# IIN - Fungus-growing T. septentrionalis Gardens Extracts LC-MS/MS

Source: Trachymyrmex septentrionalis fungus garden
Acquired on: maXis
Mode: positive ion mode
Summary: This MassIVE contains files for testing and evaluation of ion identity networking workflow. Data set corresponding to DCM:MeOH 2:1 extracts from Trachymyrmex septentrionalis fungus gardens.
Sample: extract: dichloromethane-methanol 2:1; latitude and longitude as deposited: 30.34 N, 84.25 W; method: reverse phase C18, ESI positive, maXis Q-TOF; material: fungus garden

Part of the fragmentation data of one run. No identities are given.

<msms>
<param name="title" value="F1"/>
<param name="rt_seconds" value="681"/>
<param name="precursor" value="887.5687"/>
<peak_mz>887.5619 885.5451 827.5410 575.2640 593.2776 592.2758 533.2374 869.5747 265.1227 721.3431 608.2620 425.2806 449.2338 348.9485</peak_mz>
<y>100.00 21.36 15.14 13.54 10.50 10.42 7.82 7.53 6.59 6.45 6.37 6.30 6.23 5.65</y>
</msms>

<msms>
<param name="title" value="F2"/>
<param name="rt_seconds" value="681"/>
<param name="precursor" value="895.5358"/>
<peak_mz>541.2208 542.2245 617.2321 895.5317 618.2476 543.2298 616.2396 417.9807 585.2121 247.2386 812.0220 812.9630 522.8031 613.4653</peak_mz>
<y>100.00 31.25 25.12 18.73 12.12 7.56 7.42 5.92 5.72 5.51 5.04 4.97 4.70 4.43</y>
</msms>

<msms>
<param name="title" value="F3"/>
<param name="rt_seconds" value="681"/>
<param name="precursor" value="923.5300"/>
<peak_mz>645.2244 923.5356 646.2325 647.2621 504.2579 296.9845 919.7430 595.2485 920.7653 887.0381 198.0557 227.9567 513.3879 627.2668</peak_mz>
<y>100.00 67.33 43.75 19.63 13.70 12.38 12.26 11.46 11.46 10.94 10.54 10.02 10.02 10.02</y>
</msms>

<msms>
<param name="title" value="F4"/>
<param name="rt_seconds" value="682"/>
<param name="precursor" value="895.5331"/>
<peak_mz>541.2203 542.2244 617.2380 543.2262 895.5222 585.2144 539.2410 422.9570 365.0207 808.5618 616.1592 618.2426 691.5915 573.2386</peak_mz>
<y>100.00 42.82 31.54 18.19 15.69 8.15 7.98 7.17 7.08 7.08 6.63 6.36 6.18 6.09</y>
</msms>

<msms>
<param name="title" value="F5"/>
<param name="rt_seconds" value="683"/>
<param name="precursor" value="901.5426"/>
<peak_mz>624.2590 623.2490 573.2162 605.2372 622.2427 623.2950 563.2156 605.2040 626.2501 736.2667 215.1094 901.5493 396.9748 519.2432</peak_mz>
<y>100.00 91.70 50.36 47.83 47.11 34.52 32.38 31.67 30.21 30.21 29.85 28.78 26.62 26.62</y>
</msms>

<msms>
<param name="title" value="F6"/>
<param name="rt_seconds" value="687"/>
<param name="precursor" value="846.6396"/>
<peak_mz>846.6454 678.5950 734.5267 521.3376 211.0973 221.0889 734.4481 673.2319 800.4221 843.5736 844.0588 223.1011 845.0837 587.5660</peak_mz>
<y>100.00 22.78 18.87 10.92 10.64 10.38 9.97 9.70 8.76 8.62 8.36 8.22 8.09 7.82</y>
</msms>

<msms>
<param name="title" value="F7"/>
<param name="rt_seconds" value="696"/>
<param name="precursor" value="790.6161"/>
<peak_mz>722.6117 723.6345 420.2661 340.2918 175.9964 422.2550 633.1666 657.4200 724.5477 723.5602 168.0014 654.9808 788.1962 120.9910</peak_mz>
<y>100.00 47.05 32.76 22.67 18.48 15.62 14.66 14.66 14.48 13.53 13.15 12.95 12.95 12.76</y>
</msms>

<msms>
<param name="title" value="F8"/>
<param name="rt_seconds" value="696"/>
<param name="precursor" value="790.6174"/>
<peak_mz>722.6212 723.6500 723.6096 587.5479 678.6384 420.2634 313.9894 403.2644 788.0906 325.1747 326.2318 184.0785 723.5660 724.6144</peak_mz>
<y>100.00 33.57 22.27 21.25 19.90 18.38 17.54 17.20 16.70 15.52 15.17 14.67 14.33 14.33</y>
</msms>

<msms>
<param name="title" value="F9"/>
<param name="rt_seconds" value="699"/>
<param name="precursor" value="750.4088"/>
<peak_mz>709.3719 711.3716 710.3820 353.2150 703.2482 543.0714 748.0012 681.0768 580.4653 360.9441 709.0439 748.5258 353.2550 450.3109</peak_mz>
<y>100.00 40.87 30.83 12.12 10.13 8.81 7.38 7.27 7.16 7.05 6.94 6.83 6.50 6.50</y>
</msms>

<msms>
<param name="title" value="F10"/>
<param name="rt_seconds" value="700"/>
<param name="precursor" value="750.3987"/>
<peak_mz>709.3764 710.3823 711.3815 712.3961 122.1056 709.4463 725.1616 308.2053 544.5372 402.9869 152.0694 263.1617 710.6288 542.4300</peak_mz>
<y>100.00 46.85 41.92 11.33 8.82 6.96 6.71 6.63 5.99 5.83 5.74 5.58 5.42 5.34</y>
</msms>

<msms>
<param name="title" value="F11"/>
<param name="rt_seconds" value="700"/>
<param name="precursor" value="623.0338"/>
<peak_mz>623.0274 540.0035 477.9878 393.9646 558.0179 395.9664 331.9464 413.9598 125.9902 415.9730 478.9941 327.9628 288.9400 228.9620</peak_mz>
<y>100.00 84.06 39.13 25.40 24.68 17.38 16.77 16.52 14.58 13.85 12.88 12.03 11.55 10.94</y>
</msms>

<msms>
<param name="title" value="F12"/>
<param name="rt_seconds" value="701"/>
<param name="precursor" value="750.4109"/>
<peak_mz>709.3779 710.3771 711.3755 659.2542 725.5137 289.1353 683.2974 712.3876 264.8856 402.0321 747.4704 613.2870 693.3467 220.1288</peak_mz>
<y>100.00 80.76 63.28 23.00 22.02 16.15 15.33 15.17 14.51 14.20 14.03 13.21 12.56 12.07</y>
</msms>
